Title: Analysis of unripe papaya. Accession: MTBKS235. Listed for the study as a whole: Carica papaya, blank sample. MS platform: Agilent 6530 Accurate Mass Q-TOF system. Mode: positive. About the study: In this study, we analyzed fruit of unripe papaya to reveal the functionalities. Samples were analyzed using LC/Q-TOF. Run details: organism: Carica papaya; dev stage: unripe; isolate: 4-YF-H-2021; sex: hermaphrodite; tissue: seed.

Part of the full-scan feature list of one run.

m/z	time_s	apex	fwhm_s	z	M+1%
380.332	1970	1.4e3	13	-	-
107.069	1970	1.3e3	16	-	-
261.234	1970	1.2e3	4	-	-
441.313	1971	1.3e3	2	-	-
59.055	1971	1.5e3	3	-	-
112.085	1972	1.2e3	21	-	-
420.314	1972	2.1e3	35	-	-
297.238	1973	1.5e3	11	-	-
172.095	1974	2.2e3	3	-	-
297.240	1975	1.7e3	3	-	-
240.130	1975	1.2e3	5	-	-
475.301	1976	1.4e3	4	-	-
117.091	1976	1.3e3	3	-	-
172.098	1976	2.1e3	2	-	-
594.341	1976	1.8e3	7	-	-
776.564	1976	1.3e3	5	-	-
207.163	1976	1.3e3	9	-	-
230.245	1976	1.2e3	25	-	-
360.358	1977	4.0e3	6	-	-
312.359	1977	1.3e3	13	-	-
401.375	1978	1.6e3	5	-	-
172.095	1978	2.1e3	2	-	-
361.361	1979	1.3e3	5	-	-
307.188	1979	1.2e3	4	-	-
340.388	1980	1.8e3	3	-	-
459.318	1980	1.2e3	3	-	-
337.214	1981	2.4e3	6	-	-
722.836	1981	1.5e3	6	2	46
556.448	1981	1.2e3	6	-	-
324.286	1981	2.1e3	7	-	-
432.306	1981	1.7e3	4	-	-
722.334	1981	2.1e3	7	1	32
172.097	1982	2.0e3	12	-	-
228.194	1982	2.5e3	16	-	-
230.243	1983	1.3e3	9	-	-
193.141	1983	1.2e3	5	-	-
244.188	1984	1.2e3	20	-	-
370.291	1984	1.5e3	7	-	-
112.086	1985	1.3e3	9	-	-
732.538	1986	1.8e3	7	-	-
205.138	1986	1.4e3	11	-	-
340.393	1987	1.7e3	2	-	-
452.319	1987	2.1e3	17	-	-
117.091	1988	1.5e3	12	-	-
172.099	1990	2.1e3	4	-	-
270.168	1990	1.7e3	31	-	-
303.248	1991	1.6e3	6	-	-
441.299	1991	1.6e3	6	-	-
368.421	1991	1.6e3	10	-	-
130.049	1992	1.6e3	29	-	-
228.201	1992	2.2e3	2	-	-
228.197	1992	2.5e3	5	-	-
230.243	1992	1.4e3	3	-	-
688.512	1993	2.4e3	7	1	48
117.091	1993	1.3e3	21	-	-
405.296	1995	1.6e3	41	-	-
172.130	1996	2.3e3	8	-	-
392.179	1996	2.2e3	4	-	-
368.419	1997	1.4e3	4	-	-
280.160	1998	1.7e3	15	-	-
441.300	1998	1.5e3	7	-	-
644.487	1999	2.8e3	7	-	-
765.353	1999	2.0e3	5	2	72
304.296	1999	1.2e3	3	-	-
452.324	2000	1.4e3	4	-	-
270.170	2001	1.4e3	7	-	-
228.194	2001	2.5e3	40	-	-
193.143	2001	1.2e3	9	-	-
449.326	2002	1.2e3	16	-	-
244.188	2002	1.3e3	15	-	-
207.161	2002	1.4e3	4	-	-
600.468	2002	1.3e3	3	-	-
171.147	2003	2.7e3	53	-	-
205.137	2004	1.6e3	12	-	-
270.166	2004	1.5e3	4	-	-
240.132	2005	1.2e3	6	-	-
441.300	2006	1.6e3	6	-	-
600.462	2007	4.0e3	7	-	-
601.467	2008	1.4e3	8	-	-
300.989	2009	3.1e3	8	1	20
386.394	2009	1.7e3	5	-	-
242.245	2010	3.7e3	6	-	-
452.320	2010	1.8e3	18	-	-
304.294	2010	1.2e3	31	-	-
340.390	2012	1.9e3	33	1	32
230.243	2012	1.3e3	2	-	-
205.137	2012	1.3e3	2	-	-
441.295	2012	1.8e3	6	-	-
557.445	2013	1.4e3	2	-	-
468.431	2013	1.7e3	3	1	37
400.164	2013	1.5e3	7	-	-
427.312	2013	1.5e3	3	-	-
244.190	2014	1.2e3	3	-	-
117.092	2014	1.3e3	1	-	-
114.090	2015	2.0e3	102	-	-
280.161	2015	1.4e3	23	-	-
230.247	2015	1.3e3	3	-	-
808.370	2015	1.4e3	4	2	73
441.302	2016	1.7e3	9	-	-
380.332	2016	2.2e3	10	1	23
226.177	2016	1.5e3	14	-	-
255.247	2016	1.2e3	7	-	-
344.311	2017	1.3e3	8	-	-
427.305	2018	1.5e3	13	-	-
207.163	2018	1.2e3	3	-	-
261.107	2019	4.0e3	20	-	-
117.092	2019	1.3e3	4	-	-
172.100	2019	1.9e3	2	-	-
441.296	2019	1.7e3	5	-	-
270.169	2020	1.5e3	22	-	-
337.216	2020	1.3e3	2	-	-
464.356	2021	1.7e3	5	-	-
205.138	2021	1.2e3	5	-	-
336.308	2021	2.7e3	11	-	-
441.302	2021	1.4e3	2	-	-
513.412	2023	1.9e3	6	-	-
418.292	2023	1.3e3	2	-	-
338.216	2023	1.2e3	5	-	-
293.171	2023	1.2e3	3	-	-
130.050	2023	1.6e3	48	-	-
452.321	2023	1.7e3	12	-	-
337.213	2023	3.3e3	6	-	-
418.295	2024	1.2e3	7	-	-
275.254	2025	1.8e3	14	-	-
293.173	2025	2.3e3	5	-	-
107.070	2027	2.7e3	14	-	-
441.296	2027	1.9e3	7	-	-
469.388	2028	2.3e3	6	-	-
205.084	2028	2.0e3	26	-	-
117.091	2028	1.3e3	3	-	-
158.081	2028	1.2e3	9	-	-
172.095	2029	2.4e3	44	-	-
369.123	2029	1.4e3	9	-	-
450.353	2029	2.9e3	38	1	40
240.132	2029	1.4e3	16	-	-
284.327	2029	1.3e3	40	-	-
441.301	2030	1.9e3	2	1	44
244.188	2030	1.4e3	5	-	-
158.151	2030	1.2e3	20	-	-
155.149	2030	1.2e3	6	-	-
230.247	2031	1.4e3	1	-	-
226.178	2032	1.4e3	22	-	-
421.318	2032	1.5e3	20	-	-
287.220	2033	2.1e3	8	-	-
199.167	2033	1.4e3	5	-	-
449.327	2033	1.3e3	18	-	-
448.298	2035	1.9e3	3	-	-
129.017	2035	2.2e3	5	-	-
273.094	2035	1.7e3	4	-	-
827.434	2035	1.3e3	4	-	-
462.294	2035	1.2e3	3	-	-
185.082	2035	2.7e3	4	-	-
259.152	2035	1.9e3	4	-	-
447.266	2035	1.5e3	5	-	-
157.011	2035	1.2e3	5	-	-
405.236	2036	3.4e3	5	1	18
405.291	2036	2.1e3	7	-	-
361.219	2036	3.7e3	5	1	26
468.385	2036	1.6e3	8	-	-
139.001	2036	1.5e3	5	-	-
242.244	2036	1.9e3	5	-	-
448.291	2036	1.7e3	5	-	-
427.308	2036	1.6e3	13	-	-
330.160	2037	2.9e3	5	-	-
452.320	2038	1.8e3	16	-	-
130.047	2038	1.3e3	2	-	-
568.450	2038	1.9e3	5	-	-
171.145	2040	3.7e3	18	-	-
307.265	2040	1.3e3	6	-	-
261.107	2040	3.8e3	37	1	15
290.238	2040	2.3e3	6	-	-
441.295	2041	2.3e3	8	-	-
398.229	2041	1.4e3	16	-	-
280.160	2041	1.2e3	9	-	-
130.048	2041	1.5e3	2	-	-
405.295	2042	1.9e3	15	-	-
228.193	2043	2.0e3	2	-	-
350.322	2044	2.1e3	8	1	28
212.162	2045	1.4e3	5	-	-
263.234	2045	1.2e3	5	-	-
369.421	2045	1.2e3	5	-	-
297.237	2046	1.5e3	9	-	-
240.131	2047	1.4e3	4	-	-
228.198	2048	2.2e3	2	-	-
484.375	2048	1.2e3	3	-	-
230.245	2048	1.6e3	8	-	-
421.320	2048	1.4e3	7	-	-
306.287	2048	1.5e3	3	-	-
358.292	2048	1.8e3	12	-	-
288.220	2048	1.2e3	2	-	-
276.259	2049	1.7e3	6	-	-
441.303	2049	1.6e3	2	-	-
107.070	2049	1.3e3	11	-	-
477.363	2050	1.3e3	16	-	-
300.285	2050	1.4e3	6	-	-
363.304	2050	1.3e3	3	-	-
280.158	2051	1.2e3	5	-	-
172.096	2051	2.3e3	14	-	-
240.129	2051	1.3e3	4	-	-
398.228	2051	1.2e3	6	-	-
